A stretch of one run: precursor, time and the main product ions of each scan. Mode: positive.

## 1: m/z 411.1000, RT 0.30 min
Ion m/z,Relative
85.029,0.123
97.029,0.040
127.039,0.045
143.019,0.149
155.019,0.108
161.029,0.097
170.997,0.086
173.030,0.097
185.029,0.238
189.024,0.076
203.053,0.508
227.040,0.139
231.050,0.379
231.084,0.239
245.051,1.000
246.052,0.236
249.047,0.045
263.062,0.107
272.065,0.085
275.062,0.101
291.057,0.114
305.072,0.102

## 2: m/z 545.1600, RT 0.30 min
Ion m/z,Relative
139.050,0.034
203.054,0.131
245.050,0.162
279.037,0.032
305.071,0.138
365.106,1.000
366.111,0.119

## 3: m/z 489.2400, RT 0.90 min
Ion m/z,Relative
140.068,0.196
187.028,0.370
199.064,0.085
205.039,0.266
217.075,0.113
311.116,0.428
312.120,0.065
329.127,1.000
330.131,0.158

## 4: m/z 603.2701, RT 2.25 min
Ion m/z,Relative
227.059,0.181
245.070,1.000
246.073,0.088
263.080,0.514
264.084,0.044
415.164,0.948
416.168,0.182

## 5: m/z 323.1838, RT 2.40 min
Ion m/z,Relative
59.050,0.130
71.049,0.065
93.070,0.074
95.049,0.084
95.086,0.082
97.065,0.094
99.044,0.131
105.033,0.066
107.086,0.079
109.065,0.130
111.081,0.144
115.076,0.140
119.086,0.066
123.042,0.071
123.081,0.098
125.096,0.101
135.080,0.111
149.096,0.086
153.091,0.081
301.095,0.074
305.174,0.127
323.183,1.000

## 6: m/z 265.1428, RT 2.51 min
Ion m/z,Relative
67.055,0.113
71.050,0.117
93.070,0.105
95.049,0.101
99.044,0.135
107.086,0.106
109.065,0.115
119.086,0.145
123.081,0.126
135.081,0.116
161.096,0.142
165.055,0.107
165.091,0.437
166.099,0.108
176.083,0.112
180.078,0.158
189.091,0.095
197.012,0.112
205.123,0.115
208.073,0.108
247.133,0.215
265.141,1.000

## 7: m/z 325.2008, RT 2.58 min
Ion m/z,Relative
71.050,0.193
85.065,0.151
93.070,0.211
95.049,0.167
95.086,0.200
97.065,0.214
99.044,0.341
101.060,0.254
107.086,0.239
109.065,0.251
111.081,0.147
119.086,0.160
123.081,0.255
125.096,0.190
135.081,0.191
149.096,0.159
153.091,0.147
161.096,0.149
183.102,0.157
289.180,0.258
307.190,0.240
325.199,1.000

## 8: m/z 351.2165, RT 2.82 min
Ion m/z,Relative
93.070,0.170
95.086,0.129
99.044,0.266
99.081,0.110
107.086,0.150
109.065,0.119
123.081,0.118
125.060,0.112
125.096,0.132
147.117,0.103
149.096,0.157
153.091,0.101
165.091,0.126
167.107,0.137
183.102,0.265
189.127,0.099
195.102,0.107
209.117,0.238
293.174,0.290
315.195,0.117
333.205,0.214
351.214,1.000

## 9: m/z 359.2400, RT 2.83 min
Ion m/z,Relative
55.055,0.483
59.050,0.775
71.049,0.388
81.070,0.582
85.065,0.385
93.070,0.604
95.049,0.477
95.086,0.638
97.101,0.604
99.044,0.982
99.080,0.363
101.060,0.423
107.086,0.768
109.065,0.443
111.081,0.389
123.080,0.581
125.096,1.000
153.091,0.432
155.107,0.374
163.076,0.818
165.091,0.405
183.102,0.369

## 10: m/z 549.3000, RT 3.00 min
Ion m/z,Relative
55.055,0.244
59.050,0.330
81.070,0.303
83.049,0.236
89.060,0.419
93.070,0.268
95.049,0.324
95.085,0.257
99.044,0.422
104.107,0.372
107.085,0.322
109.065,0.311
111.080,0.288
123.080,0.316
125.060,0.234
125.096,0.579
165.090,0.282
184.074,0.462
213.113,0.255
227.128,0.396
335.183,0.365
549.302,1.000

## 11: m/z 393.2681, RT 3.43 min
Ion m/z,Relative
71.049,0.404
71.086,0.399
81.070,0.395
85.065,0.408
93.070,0.370
95.086,0.599
99.044,0.715
99.081,0.497
107.086,0.543
109.065,0.450
109.101,0.372
121.101,0.382
123.081,0.418
125.096,0.804
127.112,0.377
163.112,0.480
165.091,0.347
205.122,0.560
223.133,0.382
335.188,0.383
353.200,0.507
393.264,1.000

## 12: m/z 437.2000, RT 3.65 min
Ion m/z,Relative
57.070,0.202
67.055,0.168
69.070,0.366
71.086,0.172
81.070,0.287
83.086,0.286
89.060,0.389
93.070,0.312
95.086,0.332
97.101,0.250
99.044,0.205
107.086,0.260
109.065,0.191
109.101,0.304
111.117,0.162
121.101,0.158
123.081,0.207
125.096,0.246
133.086,0.263
133.101,0.178
145.102,0.187
437.197,1.000

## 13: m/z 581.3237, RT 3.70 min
Ion m/z,Relative
81.070,0.223
89.060,0.283
93.070,0.208
95.086,0.287
97.102,0.245
99.044,0.327
107.085,0.339
109.065,0.197
109.101,0.207
111.081,0.198
121.102,0.253
123.042,0.445
123.080,0.234
125.096,0.429
133.101,0.201
153.091,0.313
163.112,0.201
209.117,0.233
309.242,0.231
337.199,0.287
393.224,0.214
581.330,1.000

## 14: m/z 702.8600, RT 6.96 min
Ion m/z,Relative
59.050,0.037
90.977,0.446
158.964,0.508
226.952,1.000
362.926,0.163
430.913,0.033
655.230,0.032

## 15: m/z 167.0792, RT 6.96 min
Ion m/z,Relative
87.044,0.507
88.048,0.047
124.087,1.000
125.071,0.107
125.082,0.134
125.091,0.066
150.066,0.032
167.080,0.311

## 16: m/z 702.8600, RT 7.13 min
Ion m/z,Relative
89.060,0.043
90.977,0.514
158.964,0.610
226.952,1.000
294.938,0.033
362.927,0.086

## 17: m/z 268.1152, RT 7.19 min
Ion m/z,Relative
73.029,0.042
87.044,0.507
90.977,0.605
98.984,0.074
101.060,0.624
102.063,0.034
132.987,0.038
158.964,0.173
172.097,0.670
173.100,0.068
186.113,1.000
187.116,0.100
194.079,0.047
208.094,0.055
268.115,0.238

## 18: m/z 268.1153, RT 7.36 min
Ion m/z,Relative
73.029,0.047
86.060,0.034
87.044,0.458
90.977,0.631
98.984,0.053
101.060,0.518
102.063,0.038
132.987,0.039
158.964,0.147
172.097,0.645
173.101,0.063
186.113,1.000
187.116,0.097
194.079,0.043
208.095,0.050
268.115,0.216

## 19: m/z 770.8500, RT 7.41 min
Ion m/z,Relative
90.977,0.386
158.964,0.529
226.952,1.000
226.974,0.033
362.927,0.121
430.912,0.096

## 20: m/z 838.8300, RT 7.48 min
Ion m/z,Relative
59.050,0.234
76.982,0.030
87.044,0.038
90.977,0.321
108.968,0.034
119.129,0.036
158.964,0.549
226.952,1.000
354.655,0.039
362.927,0.165
410.248,0.034
415.136,0.036
430.914,0.061

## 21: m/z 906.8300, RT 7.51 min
Ion m/z,Relative
75.908,0.061
90.977,0.374
94.041,0.052
121.988,0.074
158.964,0.547
226.952,1.000
285.946,0.058
310.879,0.069
362.925,0.104
430.917,0.083
437.487,0.060
581.385,0.062
860.040,0.073

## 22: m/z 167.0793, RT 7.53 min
Ion m/z,Relative
84.044,0.034
87.044,0.711
88.048,0.046
109.076,0.036
124.087,1.000
125.071,0.109
125.082,0.214
125.091,0.074
148.087,0.030
167.079,0.417

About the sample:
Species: Homo sapiens
Acquired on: Q Exactive
Study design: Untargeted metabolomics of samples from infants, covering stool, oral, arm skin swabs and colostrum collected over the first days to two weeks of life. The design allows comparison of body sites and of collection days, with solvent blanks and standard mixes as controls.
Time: day 2
Method: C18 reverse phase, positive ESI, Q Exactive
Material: arm skin swab
Extract: ethanol-water (9:1)
